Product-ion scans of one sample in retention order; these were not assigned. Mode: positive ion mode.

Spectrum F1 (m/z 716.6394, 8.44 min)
m/z 681.6000 (999);
m/z 341.3042 (212);
m/z 716.6373 (196);
m/z 415.3403 (94);
m/z 699.6118 (54);
m/z 607.5611 (52);
m/z 267.2674 (32);
m/z 397.3309 (27)

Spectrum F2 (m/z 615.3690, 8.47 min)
m/z 580.5353 (999);
m/z 342.3098 (296);
m/z 341.3058 (260);
m/z 313.2749 (259);
m/z 314.2787 (248);
m/z 579.5345 (219);
m/z 582.1167 (111);
m/z 582.3045 (73);
m/z 598.5480 (66);
m/z 581.5508 (62);
m/z 581.9107 (62);
m/z 582.4839 (61);
m/z 578.6844 (47);
m/z 239.2380 (26);
m/z 267.2697 (18);
m/z 240.2416 (18);
m/z 581.8199 (17);
m/z 268.2726 (16);
m/z 581.7746 (16);
m/z 581.9514 (16);
m/z 581.5784 (15);
m/z 582.6675 (12);
m/z 95.0878 (11);
m/z 123.1180 (10)

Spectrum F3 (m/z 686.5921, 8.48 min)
m/z 686.6016 (999);
m/z 651.5580 (938);
m/z 579.5344 (184);
m/z 88.0775 (126);
m/z 313.2815 (115);
m/z 620.5341 (94);
m/z 341.3032 (77);
m/z 580.5519 (65);
m/z 413.3324 (58);
m/z 89.0747 (57);
m/z 580.5352 (49);
m/z 651.6132 (48);
m/z 239.2311 (46);
m/z 669.5372 (44);
m/z 385.3029 (37);
m/z 385.2852 (35);
m/z 267.2609 (34);
m/z 413.3152 (30);
m/z 668.6574 (27);
m/z 669.4441 (22);
m/z 523.4843 (22);
m/z 650.6408 (21);
m/z 626.5115 (21);
m/z 430.3263 (17);
m/z 669.5847 (16);
m/z 668.6244 (16);
m/z 90.0924 (16);
m/z 551.5281 (15)

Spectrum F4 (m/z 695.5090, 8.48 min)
m/z 695.5133 (999);
m/z 635.4917 (417);
m/z 580.5359 (344);
m/z 323.2267 (206);
m/z 295.1961 (119);
m/z 341.2377 (37);
m/z 379.2523 (26);
m/z 579.4666 (21);
m/z 313.2051 (21);
m/z 369.2332 (18);
m/z 397.2663 (17);
m/z 351.2201 (15);
m/z 579.5446 (12);
m/z 575.4686 (11);
m/z 653.4991 (10);
m/z 322.1996 (6);
m/z 693.2691 (6);
m/z 593.4855 (5)

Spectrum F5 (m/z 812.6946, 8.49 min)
m/z 794.6791 (999);
m/z 184.0735 (566);
m/z 632.6348 (340);
m/z 264.2683 (224);
m/z 614.6220 (147);
m/z 671.6191 (62);
m/z 627.5408 (59);
m/z 650.6352 (43);
m/z 511.3917 (33);
m/z 185.0768 (31);
m/z 616.6398 (21);
m/z 632.6746 (20);
m/z 777.6769 (19);
m/z 809.9875 (18);
m/z 252.2692 (18)

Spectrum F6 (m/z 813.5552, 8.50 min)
m/z 619.5260 (999);
m/z 217.0187 (733);
m/z 184.0735 (517);
m/z 813.5505 (347);
m/z 795.6835 (181);
m/z 633.6375 (68);
m/z 264.2703 (27);
m/z 632.6342 (25);
m/z 185.0766 (23);
m/z 265.2715 (21);
m/z 628.5443 (17);
m/z 672.6158 (16);
m/z 811.0901 (12);
m/z 651.6516 (12)

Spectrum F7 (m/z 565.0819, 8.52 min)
m/z 371.0546 (999);
m/z 195.0368 (269);
m/z 329.0070 (139);
m/z 565.0844 (90);
m/z 310.9981 (53);
m/z 268.9517 (34);
m/z 353.0450 (34);
m/z 116.9692 (32);
m/z 295.0061 (13)

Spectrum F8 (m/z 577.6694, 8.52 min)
m/z 195.0407 (999);
m/z 560.3446 (530);
m/z 559.5164 (265);
m/z 195.0307 (156)

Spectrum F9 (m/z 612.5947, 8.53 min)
m/z 577.5193 (999);
m/z 339.2890 (535);
m/z 612.6015 (519);
m/z 264.2695 (507);
m/z 313.2758 (479);
m/z 595.5334 (44);
m/z 595.6088 (26);
m/z 311.3073 (26);
m/z 595.5083 (24);
m/z 457.0185 (15);
m/z 341.2934 (13);
m/z 604.5526 (13);
m/z 329.3361 (13);
m/z 165.1610 (12)

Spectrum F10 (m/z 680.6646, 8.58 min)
m/z 680.6638 (999);
m/z 663.4495 (400);
m/z 59.0632 (147);
m/z 607.3896 (126);
m/z 575.5005 (121);
m/z 407.3150 (100);
m/z 551.3259 (87);
m/z 383.3159 (87);
m/z 495.2657 (83);
m/z 604.5994 (40);
m/z 409.3307 (35);
m/z 381.2991 (34);
m/z 439.2011 (21);
m/z 621.0397 (18);
m/z 427.0096 (13);
m/z 263.2383 (11);
m/z 547.4664 (10);
m/z 369.3506 (10);
m/z 603.0390 (9);
m/z 264.2711 (8);
m/z 662.6525 (8);
m/z 435.3439 (8);
m/z 620.5208 (7);
m/z 622.6261 (6);
m/z 383.1375 (6);
m/z 379.2833 (6);
m/z 236.2429 (6);
m/z 663.5658 (6)

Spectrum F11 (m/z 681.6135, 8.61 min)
m/z 681.6116 (999);
m/z 59.0633 (298);
m/z 664.4517 (155);
m/z 608.3928 (35);
m/z 552.3327 (34);
m/z 496.2682 (31);
m/z 576.5075 (27);
m/z 408.3143 (19);
m/z 384.3167 (19);
m/z 407.3132 (14);
m/z 495.2578 (8);
m/z 551.3204 (7);
m/z 383.3190 (7);
m/z 679.4243 (6);
m/z 409.3331 (5);
m/z 440.2122 (5);
m/z 607.3962 (5)

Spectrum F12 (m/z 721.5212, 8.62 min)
m/z 721.5173 (999);
m/z 661.5020 (224);
m/z 321.2103 (156);
m/z 604.6021 (73);
m/z 323.2266 (42);
m/z 377.2365 (37);
m/z 580.5361 (27);
m/z 622.6114 (21);
m/z 59.0631 (17);
m/z 339.2176 (15);
m/z 236.2364 (12);
m/z 601.4760 (8);
m/z 586.5941 (6);
m/z 719.2046 (6);
m/z 451.2233 (5)

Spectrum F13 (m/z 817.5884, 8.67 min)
m/z 195.0359 (999);
m/z 184.0734 (587);
m/z 817.5897 (468);
m/z 185.0781 (93);
m/z 186.0774 (49);
m/z 116.9680 (48);
m/z 759.5509 (40);
m/z 757.5874 (38);
m/z 799.6978 (35);
m/z 815.1182 (32);
m/z 759.5881 (30);
m/z 757.5262 (28);
m/z 632.5881 (20);
m/z 800.6801 (20);
m/z 604.5611 (18);
m/z 647.5445 (18)

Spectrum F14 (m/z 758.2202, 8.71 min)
m/z 758.2200 (999);
m/z 184.0733 (268);
m/z 281.0515 (147);
m/z 503.1076 (133);
m/z 429.0838 (90);
m/z 341.0207 (67);
m/z 415.0356 (55);
m/z 221.0837 (47);
m/z 355.0710 (38);
m/z 453.5293 (16);
m/z 299.0632 (14);
m/z 341.0395 (14);
m/z 147.0658 (13);
m/z 326.9688 (12);
m/z 355.0931 (12);
m/z 613.8727 (12);
m/z 207.0316 (11);
m/z 125.0012 (11);
m/z 741.2038 (9);
m/z 295.0978 (9);
m/z 503.1457 (9)

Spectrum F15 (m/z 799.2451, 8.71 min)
m/z 411.0468 (999);
m/z 217.0183 (600);
m/z 605.0735 (316);
m/z 587.0604 (53);
m/z 393.0353 (31);
m/z 799.2416 (24);
m/z 781.0801 (12)

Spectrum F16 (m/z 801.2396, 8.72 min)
m/z 217.0177 (999);
m/z 412.0490 (928);
m/z 411.0424 (849);
m/z 413.0489 (822);
m/z 801.2436 (784);
m/z 184.0722 (737);
m/z 218.0232 (464);
m/z 607.0873 (233);
m/z 219.0229 (185);
m/z 606.0876 (172);
m/z 607.0619 (151);
m/z 719.5762 (114);
m/z 605.0632 (99);
m/z 589.0480 (78);
m/z 59.0629 (77);
m/z 607.3017 (77);
m/z 658.6105 (75);
m/z 619.5471 (70);
m/z 195.0357 (70);
m/z 589.0764 (66);
m/z 605.0811 (64);
m/z 607.1212 (51);
m/z 394.0420 (48);
m/z 741.5955 (45);
m/z 660.6376 (43);
m/z 185.0745 (43);
m/z 660.6799 (40);
m/z 633.5326 (39)

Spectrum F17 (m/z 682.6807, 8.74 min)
m/z 682.6837 (999);
m/z 665.4526 (613);
m/z 619.6160 (220);
m/z 59.0630 (182);
m/z 609.3935 (161);
m/z 647.5573 (135);
m/z 369.3586 (122);
m/z 497.2762 (109);
m/z 624.6348 (97);
m/z 647.5814 (93);
m/z 553.3337 (83);
m/z 637.6356 (82);
m/z 608.3915 (80);
m/z 609.4299 (66);
m/z 367.3264 (55);
m/z 637.6143 (54);
m/z 385.3577 (47);
m/z 601.5983 (42);
m/z 552.3184 (42);
m/z 637.6720 (36);
m/z 665.4103 (36);
m/z 496.2623 (32);
m/z 282.2701 (29);
m/z 664.4431 (28);
m/z 619.6750 (27);
m/z 264.2630 (25);
m/z 195.0475 (25);
m/z 664.5814 (22)

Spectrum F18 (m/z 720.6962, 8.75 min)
m/z 720.6956 (999);
m/z 579.5381 (184);
m/z 59.0630 (100);
m/z 635.5510 (37);
m/z 184.0735 (21);
m/z 644.6445 (21);
m/z 633.6270 (18);
m/z 605.5513 (17);
m/z 621.6369 (15);
m/z 369.3587 (13);
m/z 718.3309 (12);
m/z 644.6186 (11);
m/z 660.6241 (9)

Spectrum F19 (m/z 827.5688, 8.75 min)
m/z 633.5394 (999);
m/z 827.5740 (995);
m/z 217.0191 (690);
m/z 184.0740 (127);
m/z 768.6039 (45);
m/z 769.5826 (42);
m/z 767.5253 (26);
m/z 195.0378 (21);
m/z 767.5828 (21);
m/z 768.5561 (19);
m/z 767.6068 (17);
m/z 631.5073 (16);
m/z 659.6010 (14);
m/z 765.5925 (13);
m/z 496.4597 (12);
m/z 767.4582 (11);
m/z 680.5924 (10)

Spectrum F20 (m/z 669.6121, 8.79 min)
m/z 651.6471 (999);
m/z 59.0620 (430);
m/z 633.6241 (181);
m/z 340.2942 (132);
m/z 649.6333 (91);
m/z 283.2810 (91);
m/z 282.2775 (90);
m/z 370.3579 (78);
m/z 651.6949 (69);
m/z 652.4619 (69);
m/z 319.3044 (64);
m/z 301.2971 (62);
m/z 318.3052 (48);
m/z 651.6775 (46);
m/z 195.0327 (38);
m/z 394.1552 (36);
m/z 633.6517 (23)

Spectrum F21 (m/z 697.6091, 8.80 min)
m/z 697.6018 (999);
m/z 370.3561 (253);
m/z 369.3507 (203);
m/z 59.0634 (156);
m/z 582.5434 (117);
m/z 293.2060 (79);
m/z 311.2213 (55);
m/z 582.5187 (32);
m/z 580.5359 (27);
m/z 579.5153 (27);
m/z 579.5363 (24);
m/z 695.3945 (24);
m/z 680.5774 (23);
m/z 679.5900 (23);
m/z 618.6331 (22);
m/z 100.1124 (20);
m/z 680.5440 (17);
m/z 581.5675 (16);
m/z 294.2226 (15);
m/z 161.1373 (14);
m/z 370.3333 (13);
m/z 621.6285 (11);
m/z 593.7523 (11);
m/z 244.2096 (7);
m/z 100.1246 (7);
m/z 217.1900 (7);
m/z 148.1268 (5);
m/z 147.1186 (5)

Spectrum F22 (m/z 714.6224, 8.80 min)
m/z 714.6165 (999);
m/z 679.5923 (486);
m/z 413.3271 (425);
m/z 341.3047 (366);
m/z 607.5626 (264);
m/z 697.6167 (133);
m/z 697.5809 (114);
m/z 369.3640 (104);
m/z 369.3504 (90);
m/z 607.5912 (79);
m/z 395.3172 (65);
m/z 679.5505 (44);
m/z 267.2589 (41);
m/z 679.6384 (37);
m/z 165.1943 (32);
m/z 553.4340 (29);
m/z 367.3366 (24);
m/z 129.0513 (16);
m/z 469.3624 (14);
m/z 415.3521 (13);
m/z 369.2949 (12);
m/z 129.0905 (11);
m/z 129.0561 (11);
m/z 395.3032 (9);
m/z 151.0769 (8);
m/z 551.5017 (7);
m/z 547.0100 (7);
m/z 129.0618 (7)

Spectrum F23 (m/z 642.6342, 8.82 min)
m/z 341.3056 (999);
m/z 607.5649 (924);
m/z 625.5746 (53);
m/z 267.2699 (17);
m/z 285.2789 (15);
m/z 340.2173 (11)

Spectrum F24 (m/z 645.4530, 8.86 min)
m/z 610.5740 (999);
m/z 343.3115 (368);
m/z 342.3088 (340);
m/z 344.3136 (185);
m/z 341.3043 (137);
m/z 609.5688 (118);
m/z 608.5658 (55);
m/z 628.5818 (54)

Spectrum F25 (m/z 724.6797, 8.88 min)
m/z 724.6786 (999);
m/z 100.1136 (519);
m/z 664.5222 (204);
m/z 323.2255 (77);
m/z 324.2286 (62);
m/z 83.0873 (29);
m/z 341.2374 (13);
m/z 55.0574 (11);
m/z 379.2530 (11);
m/z 663.5231 (10);
m/z 380.2554 (9);
m/z 342.2377 (9);
m/z 707.4971 (8);
m/z 722.3401 (6)

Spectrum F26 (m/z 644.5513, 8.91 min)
m/z 609.5673 (999);
m/z 342.3081 (316);
m/z 343.3116 (221);
m/z 341.3047 (179);
m/z 608.5676 (145);
m/z 607.5649 (102);
m/z 611.1875 (63);
m/z 627.5804 (51);
m/z 610.6078 (20);
m/z 610.9750 (19);
m/z 611.5634 (18);
m/z 268.2715 (16);
m/z 610.8356 (15);
m/z 267.2677 (14)

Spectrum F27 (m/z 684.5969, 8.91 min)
m/z 59.0632 (999);
m/z 607.5646 (307);
m/z 60.0664 (66);
m/z 341.3073 (50);
m/z 410.3345 (39);
m/z 579.5205 (38);
m/z 411.3370 (27);
m/z 384.3162 (20);
m/z 682.4755 (18);
m/z 666.6422 (15);
m/z 429.0882 (14);
m/z 682.4319 (13)

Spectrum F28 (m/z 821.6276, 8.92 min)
m/z 195.0360 (999);
m/z 196.0390 (293);
m/z 197.0412 (67);
m/z 116.9682 (59);
m/z 134.9780 (11);
m/z 761.5176 (10)

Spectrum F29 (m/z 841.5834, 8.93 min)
m/z 647.5536 (999);
m/z 841.5833 (862);
m/z 217.0183 (621);
m/z 184.0747 (12);
m/z 806.6683 (11)

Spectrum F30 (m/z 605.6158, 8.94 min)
m/z 217.0185 (999);
m/z 411.0436 (653);
m/z 218.0188 (321);
m/z 265.2712 (170);
m/z 412.0605 (166);
m/z 279.1179 (144);
m/z 587.6041 (132);
m/z 411.0784 (97);
m/z 195.0344 (86);
m/z 412.0324 (83);
m/z 588.5946 (66);
m/z 264.2721 (59);
m/z 123.1156 (40);
m/z 218.0563 (27);
m/z 271.2056 (15)

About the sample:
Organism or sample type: Homo sapiens
Method: positive mode QTOF
Clinical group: bipolar disorder (type I)
Material: fasted plasma
Dataset: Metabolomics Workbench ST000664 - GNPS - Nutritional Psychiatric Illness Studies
